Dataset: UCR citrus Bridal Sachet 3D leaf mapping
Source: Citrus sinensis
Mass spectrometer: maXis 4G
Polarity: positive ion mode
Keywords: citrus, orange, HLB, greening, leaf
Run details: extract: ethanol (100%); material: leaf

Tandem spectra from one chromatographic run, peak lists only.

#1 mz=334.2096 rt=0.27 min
'160.0952','1000'
'175.1172','553'
'334.2119','300'
'144.1026','203'
'261.0346','120'
'176.1128','100'
'202.0529','97'
'266.0027','97'
'175.1440','93'
'189.1344','90'
'145.0993','87'
'210.9820','87'
'148.0017','77'
'161.0841','73'
'231.0183','73'
'263.9924','73'
'291.9880','73'
'218.0750','63'
'161.1040','60'
'332.2232','60'
'201.9813','57'
'219.0226','53'

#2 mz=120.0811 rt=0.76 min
'120.0813','1000'
'117.5121','121'

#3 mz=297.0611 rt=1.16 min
'105.0333','1000'
'106.0380','169'
'113.0222','119'
'279.0475','104'
'193.0376','100'
'251.0512','100'
'183.0951','85'
'248.0995','85'
'285.0141','77'
'190.9659','73'
'279.9631','73'
'228.9493','69'
'130.0589','65'
'163.0397','65'
'208.0692','62'
'111.0060','54'
'253.0557','46'
'276.8939','46'
'278.0011','46'

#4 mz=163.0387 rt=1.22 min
'163.0382','1000'
'132.9825','125'
'121.9715','117'
'137.0030','117'
'145.0321','109'
'115.9919','106'
'140.1258','106'
'112.1083','102'
'129.0152','98'
'147.0989','91'
'155.0201','91'
'142.9669','68'

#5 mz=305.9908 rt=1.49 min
'174.9679','1000'
'145.0494','895'
'237.8768','895'
'143.0503','790'
'283.0159','790'
'294.0617','790'
'142.9566','737'
'189.1167','710'
'305.9932','710'
'147.0536','553'
'174.9959','526'
'149.0585','447'
'160.9533','395'
'217.0803','289'

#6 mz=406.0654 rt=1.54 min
'177.0540','1000'
'145.0289','181'
'178.0584','157'
'199.0357','102'
'233.0271','95'
'117.0348','92'
'146.0327','68'
'149.0619','48'

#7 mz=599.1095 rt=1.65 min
'177.0544','1000'
'145.0279','137'
'178.0566','132'
'407.0282','110'
'335.0439','96'
'404.9919','96'
'423.0060','96'
'353.0580','93'
'305.0570','85'
'117.0351','82'
'215.1251','80'
'256.1608','77'
'178.0750','71'
'225.0011','71'
'267.0003','71'
'246.9939','69'
'230.9798','66'
'231.0163','66'
'291.0385','66'
'597.1987','66'
'268.0620','63'
'271.0345','63'
'419.1202','63'
'435.9835','63'
'163.0424','60'
'287.0505','60'
'206.0131','58'
'219.0141','58'
'337.1477','58'
'450.9928','58'
'285.0058','55'
'306.2530','55'
'343.0177','55'
'535.0670','55'
'145.0612','52'
'305.0194','52'

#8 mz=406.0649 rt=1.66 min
'177.0545','1000'
'145.0285','321'
'259.1114','285'
'178.0603','224'
'174.0932','155'
'199.0364','150'
'149.0586','118'
'146.0294','105'
'117.0293','74'
'221.0678','60'
'81.0729','53'
'150.0642','53'
'76.0261','52'
'98.0952','52'
'260.1232','52'
'269.0363','52'
'277.1591','48'
'89.0394','45'
'191.0030','45'
'277.0875','45'
'178.0209','43'
'267.0052','43'
'156.0770','42'
'162.0139','42'
'215.0191','42'
'351.0412','40'

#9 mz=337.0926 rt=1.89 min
'337.0896','1000'
'163.0396','243'
'269.1207','156'
'177.0576','149'
'214.9974','125'
'288.0956','125'
'294.0141','125'
'145.0176','118'
'287.0159','111'
'123.1133','108'
'153.0560','104'
'302.0655','94'
'222.0246','90'
'325.0793','90'
'280.0586','87'
'105.0364','83'
'143.1167','83'
'147.0410','83'
'282.9999','83'
'297.2935','83'
'307.1394','83'
'310.0356','83'
'315.1372','83'
'137.0432','80'
'187.1151','80'
'286.0310','76'

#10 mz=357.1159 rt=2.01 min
'357.1193','1000'
'145.0270','151'
'287.0353','140'
'244.1045','120'
'157.0422','109'
'156.1008','101'
'107.0833','89'
'147.0387','85'
'281.0821','85'
'355.1738','85'
'214.0898','81'
'146.0320','78'
'289.0523','78'
'270.9451','74'
'295.0212','74'
'209.1297','70'
'292.0926','70'

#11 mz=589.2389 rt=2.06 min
'589.2431','1000'
'207.0632','179'
'222.1194','100'
'175.0335','84'
'119.0461','82'
'587.2914','77'
'208.0700','66'
'532.5134','66'
'233.1039','64'
'487.1566','64'
'341.0563','61'
'470.7165','61'
'531.7723','61'
'252.0111','59'
'488.5374','59'
'526.9284','59'
'177.0506','56'
'340.0289','56'
'262.0113','54'
'365.1291','54'
'502.1752','54'
'565.1682','51'
'508.1289','49'
'288.0890','46'
'298.0344','46'
'176.0693','43'
'323.0274','41'
'382.1725','41'
'413.0792','41'
'437.9727','41'
'489.9285','41'
'273.9622','38'
'369.1209','38'
'265.0093','36'
'540.0263','36'
'489.2539','33'

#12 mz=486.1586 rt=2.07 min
'207.0666','1000'
'369.1183','306'
'175.0369','276'
'208.0674','188'
'483.0805','123'
'425.9923','95'
'238.0187','88'
'280.1024','88'
'338.0716','83'
'244.0855','80'
'441.0411','70'
'115.0742','68'
'178.0608','68'
'382.0669','68'
'333.1339','65'
'449.9929','63'
'369.9607','60'
'161.0929','58'
'209.1489','55'
'293.0504','55'
'303.9995','55'
'368.1446','55'
'177.0524','53'
'458.9847','53'
'85.0298','50'
'191.9922','50'
'246.9706','50'
'379.1234','50'
'175.0122','45'
'262.0946','45'
'268.0201','43'
'285.2074','43'
'324.2528','43'
'370.2569','43'
'291.0875','40'

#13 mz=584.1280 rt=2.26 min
'584.1273','1000'
'518.1089','688'
'437.0860','642'
'313.0742','633'
'369.0275','486'
'229.0510','468'
'455.1071','422'
'370.0336','404'
'387.0477','367'
'418.0785','358'
'373.0085','303'
'321.0298','293'
'471.0617','284'
'529.1583','275'
'314.0728','266'
'371.0444','266'
'489.0840','257'
'295.0575','229'
'351.0168','229'
'434.1469','229'
'525.0435','229'
'388.0377','211'
'286.0854','202'
'310.9972','202'
'259.0848','193'
'352.0851','193'
'445.1227','193'
'467.1013','193'
'312.0142','183'
'365.0279','183'
'365.0669','183'
'565.1524','183'
'333.2201','174'
'363.0395','174'
'372.0178','174'
'523.4050','174'

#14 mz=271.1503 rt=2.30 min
'271.1514','1000'
'125.0596','59'
'183.0527','54'
'177.0165','47'
'262.0710','44'
'203.1039','42'
'219.0894','42'
'254.0490','42'
'163.0457','40'
'252.0927','40'
'217.0737','38'
'242.0627','38'
'257.0208','38'
'177.0554','37'
'197.1625','37'
'101.0749','33'
'151.0387','33'

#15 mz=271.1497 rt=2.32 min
'271.1511','1000'
'263.1074','74'
'247.0843','72'
'261.0923','63'
'252.0904','54'
'258.1069','52'
'247.1651','49'
'177.0543','47'
'85.0302','45'
'265.0958','40'
'116.9891','38'
'158.9963','36'
'246.9765','34'
'191.0286','33'
'246.0750','33'
'173.0102','31'
'266.0849','31'
'145.0266','29'
'163.0331','29'

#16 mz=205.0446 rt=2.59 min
'205.0438','1000'
'98.9763','159'
'176.9636','113'
'200.0227','110'
'128.9517','102'
'191.0160','78'
'162.0414','74'
'197.0373','67'
'126.0302','64'
'177.0015','49'

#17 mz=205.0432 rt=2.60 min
'205.0452','1000'
'191.0169','191'
'171.0484','142'
'79.0515','132'
'105.0620','123'
'116.9855','113'
'200.0231','113'
'146.1003','98'
'202.9747','98'
'121.9652','88'

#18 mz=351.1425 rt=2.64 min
'351.1418','1000'
'247.1316','518'
'126.9985','363'
'265.1413','239'
'309.0670','214'
'207.0694','204'
'247.1597','169'
'318.9428','169'
'258.0372','154'
'79.0532','139'
'121.0973','139'
'163.0455','139'
'123.0403','134'
'318.0811','129'
'301.1538','119'
'175.0342','114'
'297.0628','114'
'212.9507','104'
'347.1337','104'
'89.0623','99'
'165.0544','99'
'239.8638','99'
'251.0529','99'
'160.9721','90'
'333.0243','90'
'306.0056','85'
'349.2719','85'
'274.9584','65'
'329.0511','60'
'249.7747','55'

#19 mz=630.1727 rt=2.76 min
'303.0860','1000'
'630.1721','591'
'476.1159','581'
'377.0551','287'
'465.1328','258'
'359.0435','253'
'153.0189','167'
'304.0915','163'
'331.1002','158'
'395.0650','145'
'331.0683','120'
'449.1488','119'
'301.0690','104'
'401.0805','104'
'129.0561','101'
'521.0960','73'
'361.0423','69'
'341.0298','67'
'344.0248','66'
'611.1923','66'
'177.0566','65'
'478.1252','54'
'256.0404','52'
'179.0326','49'
'342.0293','48'
'85.0274','47'
'251.0182','47'
'171.0223','46'
'269.0284','46'
'419.0668','46'
'189.0095','44'
'396.0624','44'
'557.1105','44'
'147.0584','41'

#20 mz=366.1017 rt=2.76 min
'343.0858','1000'
'334.0800','675'
'325.0767','673'
'303.0862','641'
'219.0157','623'
'153.0181','470'
'177.0547','277'
'359.0428','267'
'161.0143','206'
'304.0953','187'
'335.0798','172'
'270.0662','158'
'360.0404','158'
'326.0815','156'
'179.0153','132'
'177.0078','129'
'273.0425','127'
'129.0558','121'
'173.0109','121'
'336.0779','116'
'252.0464','111'
'269.0231','106'
'228.0285','103'
'180.0343','95'
'91.0373','92'
'195.0149','87'
'217.9999','87'
'237.0158','84'
'259.0462','84'
'125.0644','82'
'140.9914','82'
'223.0314','82'
'324.0607','82'
'124.9816','79'
'255.0524','79'
'225.0082','77'

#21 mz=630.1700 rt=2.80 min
'303.0857','1000'
'630.1687','641'
'476.1149','542'
'465.1380','380'
'359.0444','264'
'331.1023','244'
'177.0555','226'
'341.0315','188'
'395.0648','188'
'611.1945','186'
'326.0083','183'
'477.1147','168'
'192.0116','159'
'431.1280','154'
'377.0588','148'
'153.0159','133'
'476.5580','128'
'503.0670','116'
'281.0787','101'
'317.0697','101'
'319.0401','101'
'304.0924','99'
'173.0667','96'
'483.1085','96'
'123.1135','90'
'607.1091','87'
'158.0262','84'
'475.9057','84'
'609.0950','84'
'129.0528','81'
'337.0482','81'
'521.0976','81'
'531.0604','78'
'137.0514','75'
'185.0096','75'
'217.0374','75'

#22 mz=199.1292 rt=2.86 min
'199.1296','1000'
'102.0049','160'
'135.1190','153'
'144.0904','120'
'128.9520','116'
'105.0341','87'
'157.9798','80'
'159.9455','80'
'164.1138','80'
'182.1287','80'
'173.0794','76'
'176.9798','76'
'187.0516','76'
'186.0228','69'
'177.0348','65'
'177.0062','62'
'158.9998','55'

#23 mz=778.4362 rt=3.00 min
'778.4388','1000'
'380.7591','171'
'334.1873','87'
'577.2979','69'
'298.1618','62'
'212.1366','61'
'631.6594','61'
'688.1564','59'
'615.1577','56'
'296.1467','54'
'331.0878','54'
'219.1290','53'
'122.0674','51'
'663.1113','51'
'347.0802','46'
'448.1072','46'
'208.9716','43'
'209.1428','43'
'497.0995','43'
'147.0443','41'
'775.4108','41'
'207.0633','39'
'227.0237','39'
'191.1154','38'
'195.1143','38'
'326.1573','38'
'463.2046','38'
'210.1191','36'
'359.0360','36'
'367.2001','36'
'423.2001','36'
'751.4417','36'
'635.0999','34'
'679.4084','34'
'775.3327','34'
'153.0146','33'

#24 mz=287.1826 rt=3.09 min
'287.1801','1000'
'197.0114','122'
'229.0678','106'
'171.0447','88'
'285.1916','77'
'117.1042','72'
'237.0976','53'
'266.0885','53'
'227.0889','50'
'253.8830','48'
'131.9715','45'
'285.2518','45'
'201.1156','42'
'238.8738','42'
'221.1837','37'
'261.0394','29'

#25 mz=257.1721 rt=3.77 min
'257.1725','1000'
'207.9223','100'
'200.0950','74'
'109.0303','60'
'230.9591','60'
'172.0074','55'
'212.9993','50'
'214.0271','48'
'233.0330','43'
'180.1169','40'
'145.0989','33'

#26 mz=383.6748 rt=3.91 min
'383.6738','1000'
'374.6695','291'
'375.1692','133'
'368.6677','124'
'239.9706','107'
'312.1537','102'
'213.9947','96'
'298.1391','96'
'241.1211','93'
'164.0642','88'
'181.0863','85'
'192.0886','79'
'259.1094','79'
'284.1203','79'
'376.1190','79'
'213.1013','73'
'292.0006','73'
'237.0003','71'
'342.9839','71'
'124.0768','68'
'375.6756','68'
'339.2833','65'
'313.2092','62'
'239.0583','59'
'265.0714','56'
'311.1232','56'
'206.0397','54'
'250.0779','51'
'279.0250','48'
'360.6678','48'
'269.9744','45'
'293.1365','45'
'295.0563','45'
'340.8010','45'
'251.1019','42'
'340.8927','42'

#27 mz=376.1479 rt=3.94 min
'376.1509','1000'
'171.0622','197'
'340.1377','148'
'218.0852','144'
'190.0672','139'
'231.0735','139'
'305.9250','130'
'327.0732','130'
'329.1255','130'
'261.0643','126'
'321.0473','112'
'130.0646','108'
'211.0405','108'
'243.0434','108'
'297.1184','108'
'310.8957','108'
'156.0504','103'
'278.3333','103'
'234.0578','94'
'306.8811','94'
'170.0552','90'
'365.1299','81'
'349.1183','72'
'308.0878','63'
'306.9204','58'
'311.9957','58'
'373.3437','58'

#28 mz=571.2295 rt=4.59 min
'571.2293','1000'
'159.1151','181'
'323.1671','111'
'117.0687','50'
'127.0383','42'
'183.1217','37'
'305.1649','32'
'131.0839','29'
'569.0947','27'
'465.3460','26'
'130.0767','24'
'480.0396','24'
'477.1086','23'
'324.1824','22'
'366.9251','22'
'569.2843','22'
'133.1023','21'
'336.0918','21'
'160.1260','20'
'239.2039','19'
'177.0933','19'
'546.7903','19'
'324.0040','18'
'372.9240','18'
'402.1171','18'
'261.0455','17'
'217.1222','17'
'300.9625','17'
'371.1507','17'
'559.7499','17'
'324.1537','16'
'386.4298','16'
'453.2523','16'
'129.0364','15'
'207.0777','15'
'280.0305','15'

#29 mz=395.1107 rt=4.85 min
'395.1133','1000'
'365.0677','275'
'380.0750','124'
'243.0876','81'
'337.0906','73'
'97.9946','70'
'376.2224','70'
'208.9666','67'
'249.0826','67'
'296.9680','65'
'374.1373','59'
'347.8422','48'

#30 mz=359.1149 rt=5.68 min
'359.1154','1000'
'298.0902','330'
'326.0801','249'
'97.0452','190'
'344.0824','149'
'327.0803','136'
'158.9165','118'
'344.9235','113'
'224.0944','109'
'291.9392','104'
'301.0680','104'
'330.0675','104'
'345.0963','104'
'313.0730','100'
'324.9492','100'
'200.0724','95'
'285.9669','95'
'195.0549','86'
'253.9308','86'
'282.0529','86'
'310.0239','86'
'315.0832','86'
'285.0402','81'
'324.8694','54'

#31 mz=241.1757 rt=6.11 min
'81.0311','1000'
'183.1360','781'
'241.1762','562'
'139.0714','549'
'153.0844','438'
'98.9864','142'
'204.9962','142'
'232.0460','142'
'221.1109','137'
'142.0648','133'
'230.9291','107'
'195.0335','103'
'215.0251','103'
'184.1308','99'
'110.0720','86'
'180.0155','82'
'109.0621','77'
'177.0586','77'
'177.9793','77'
'131.9719','64'
'202.0175','60'
'213.1372','52'
'195.1737','47'

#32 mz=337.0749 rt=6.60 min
'337.0764','1000'
'128.0450','71'
'206.9798','62'
'221.0559','50'
'287.9409','50'
'226.0593','46'
'219.9312','37'
'231.9325','25'

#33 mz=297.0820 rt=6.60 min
'283.0379','1000'
'281.0539','900'
'233.0661','800'
'236.7752','740'
'266.9924','720'
'109.0696','520'
'297.0858','520'
'259.1228','500'
'167.0101','480'
'285.0397','480'
'172.9422','460'
'227.0223','460'
'284.0304','460'
'166.9463','440'
'258.9735','400'
'225.0343','360'
'282.0466','340'
'285.0131','340'
'146.9591','320'
'235.2171','240'
'251.9499','240'

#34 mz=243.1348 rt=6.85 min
'243.1377','1000'
'222.1389','124'
'204.1087','114'
'232.9599','114'
'152.0419','105'
'125.1420','98'
'144.9998','88'
'203.9896','88'
'177.9763','85'
'184.1171','85'
'199.0867','85'
'226.0435','85'
'217.1400','75'
'126.0542','69'
'195.9642','69'
'197.0081','62'
'201.9532','62'
'217.9731','56'
'160.9645','49'
'134.8874','46'
'203.9243','42'

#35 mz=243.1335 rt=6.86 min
'243.1366','1000'
'195.0485','125'
'221.9547','125'
'237.0539','113'
'135.1203','109'
'231.1329','102'
'167.0266','98'
'200.0366','66'
'137.9432','51'

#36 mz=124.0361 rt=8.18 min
'113.9635','1000'
'124.0331','959'
'116.9280','367'

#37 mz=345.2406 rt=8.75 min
'345.2435','1000'
'182.0522','92'
'326.1350','87'
'341.2871','82'
'172.0059','74'
'333.7887','64'
'268.9898','62'
'187.1393','57'
'271.0488','57'
'289.0219','57'
'262.0723','54'
'320.1070','52'
'343.2586','52'
'275.1610','49'
'280.9331','40'
'311.2482','40'
'343.2222','37'
'343.0922','27'

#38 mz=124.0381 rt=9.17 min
'124.0889','1000'
'124.0355','242'
'123.1027','130'

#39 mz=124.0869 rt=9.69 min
'124.0878','1000'
'124.0386','239'
'123.0937','113'

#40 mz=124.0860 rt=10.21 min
'124.0875','1000'
'124.0369','201'
'123.0862','171'
'123.9625','71'
'124.0630','52'
